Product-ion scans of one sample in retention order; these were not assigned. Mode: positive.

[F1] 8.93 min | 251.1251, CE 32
59.049 18
84.960 6
98.985 4
188.970 23
205.003 14
206.980 43
218.981 11
220.997 5
223.013 74
224.992 20
236.991 18
241.023 36
243.003 6
251.128 100

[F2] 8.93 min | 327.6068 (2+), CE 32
84.044 40
86.097 100
87.100 11
98.984 10
102.055 11
292.037 16
295.602 8
298.999 7
304.604 19
305.106 7
327.609 22
364.022 20
382.035 18
410.029 11

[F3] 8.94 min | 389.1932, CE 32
371.182 3
389.193 100

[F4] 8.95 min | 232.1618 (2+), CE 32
71.086 4
84.081 17
99.081 4
157.099 3
166.105 15
181.129 4
214.152 11
223.157 100
223.659 25
232.163 8
428.280 11

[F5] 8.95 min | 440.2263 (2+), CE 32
72.081 65
86.097 45
116.035 25
126.022 18
136.076 64
138.657 20
158.047 30
165.055 58
182.081 100
279.174 21
297.190 36
332.052 18
486.218 29
737.721 21

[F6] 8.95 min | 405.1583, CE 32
56.965 4
255.090 4
259.065 5
261.081 3
273.094 3
277.076 4
279.089 3
307.085 4
327.119 3
331.118 3
369.136 14
373.202 7
387.148 96
405.160 100

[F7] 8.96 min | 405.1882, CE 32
56.965 5
255.089 3
259.064 5
261.083 5
277.076 5
279.088 3
307.085 4
327.122 3
329.105 3
331.119 4
369.138 16
373.199 8
387.148 100

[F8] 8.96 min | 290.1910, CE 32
87.056 83
94.058 29
99.007 41
201.161 43
203.881 38
218.868 88
220.152 100
220.884 44
227.162 56
229.164 35

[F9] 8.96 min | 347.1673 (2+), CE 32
92.952 2
108.647 2
333.858 2
347.167 100
613.331 6
671.343 12
672.355 4

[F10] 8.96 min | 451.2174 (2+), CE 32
81.070 23
84.045 14
162.127 22
207.123 22
208.133 36
209.137 16
289.201 19
334.202 69
335.205 100
387.150 16
405.157 43
405.272 17
433.276 26
442.216 25

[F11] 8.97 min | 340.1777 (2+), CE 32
73.035 1
85.037 1
340.178 100
657.368 20
658.370 6

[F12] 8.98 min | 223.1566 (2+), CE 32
191.104 40
207.032 7
225.043 100
227.022 10

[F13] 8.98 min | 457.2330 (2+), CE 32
89.059 1
114.299 1
114.315 1
284.536 1
385.986 1
403.124 1
457.233 100
474.982 1
891.476 12
892.481 4

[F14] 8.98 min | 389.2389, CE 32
194.157 20
237.161 71
286.206 23
371.185 100

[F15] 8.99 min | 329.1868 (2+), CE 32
89.060 100
110.071 14
133.086 55
136.076 33
144.078 23
156.077 13
166.091 20
177.113 19
237.159 23
437.234 24
481.263 54
525.289 60
526.291 14
569.319 25

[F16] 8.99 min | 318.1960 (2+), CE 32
73.028 21
80.055 15
89.060 100
102.067 23
124.081 12
133.085 57
177.111 19
218.871 14
220.885 17
229.145 20
260.174 13
282.192 21
300.205 54
322.953 12

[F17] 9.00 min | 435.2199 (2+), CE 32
84.081 3
87.044 2
89.060 11
90.013 1
111.045 1
112.112 2
133.085 6
155.070 1
177.111 1
241.831 1
412.178 3
435.220 100
847.446 10
848.456 2

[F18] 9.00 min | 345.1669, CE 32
327.157 8
345.168 100

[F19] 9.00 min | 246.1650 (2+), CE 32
70.065 9
71.086 7
112.087 6
114.103 9
175.119 6
180.107 19
183.912 12
195.131 7
199.944 5
217.954 6
228.155 14
237.160 100
237.661 25
246.166 21

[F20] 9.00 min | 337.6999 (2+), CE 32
89.060 96
109.102 32
133.087 34
166.092 46
211.065 41
218.871 62
220.884 34
283.200 33
301.210 72
315.157 42
319.220 100
322.912 35
481.264 44
525.297 33

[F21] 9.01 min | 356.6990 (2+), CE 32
86.097 27
110.071 75
135.116 19
136.075 100
165.055 32
182.083 41
195.088 46
338.691 30
347.690 29
376.163 19
428.294 40
456.287 22
637.370 34
667.384 21

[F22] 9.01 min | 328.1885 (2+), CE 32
98.983 12
110.071 33
119.049 11
136.075 100
138.743 10
143.000 11
156.077 42
301.209 10
305.685 13
319.135 10
446.291 14
474.299 18
486.103 11
634.942 12

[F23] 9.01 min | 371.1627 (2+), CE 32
68.151 12
89.060 17
92.790 22
114.213 13
133.084 13
144.662 14
213.041 17
233.073 24
348.161 100
348.666 33
353.110 73
391.334 14

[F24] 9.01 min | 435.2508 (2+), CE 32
84.081 16
87.044 18
89.060 100
95.049 12
99.043 13
111.044 34
112.111 13
133.085 58
155.069 17
177.113 12
302.798 14
412.180 41
847.459 65
848.435 16

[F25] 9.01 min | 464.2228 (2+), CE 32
81.070 8
84.081 5
99.080 5
110.073 4
221.142 6
222.150 4
302.214 8
348.217 34
418.296 9
435.219 5
446.281 13
464.218 100
905.461 16
906.452 4

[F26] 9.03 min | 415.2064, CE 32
353.173 1
371.189 1
397.199 2
415.207 100

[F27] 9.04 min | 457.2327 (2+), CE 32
85.065 1
89.059 2
114.299 1
114.443 1
133.085 1
148.042 2
282.193 1
299.198 1
300.204 3
318.213 2
439.229 1
457.234 100
891.476 11
892.481 4

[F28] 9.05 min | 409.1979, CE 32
165.023 4
209.050 3
221.087 4
229.091 6
285.119 3
311.133 11
329.142 32
337.148 10
347.153 75
355.159 30
365.165 9
373.169 34
391.179 100

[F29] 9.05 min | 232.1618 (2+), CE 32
71.086 4
84.081 13
99.081 3
143.071 5
157.100 4
166.104 17
166.607 4
181.129 5
183.912 8
201.046 6
214.153 9
223.157 100
223.659 25
428.281 9

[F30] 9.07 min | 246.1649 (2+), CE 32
165.902 6
167.918 6
168.925 9
183.912 100
185.927 12
199.943 31
201.923 22
203.940 15
213.958 34
217.954 47
219.932 4
228.064 6
231.969 24
237.159 11

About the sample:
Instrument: Thermo Q Exactive HF-X Orbitrap
Study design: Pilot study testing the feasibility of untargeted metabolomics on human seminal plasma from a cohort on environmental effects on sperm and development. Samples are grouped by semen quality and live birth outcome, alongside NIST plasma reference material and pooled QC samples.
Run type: pooled QC
This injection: chromatography: Reversed phase; Acquity UPLC HSS T3 C18 (100 x 2.1mm, 1.8um); material: Seminal plasma
Title: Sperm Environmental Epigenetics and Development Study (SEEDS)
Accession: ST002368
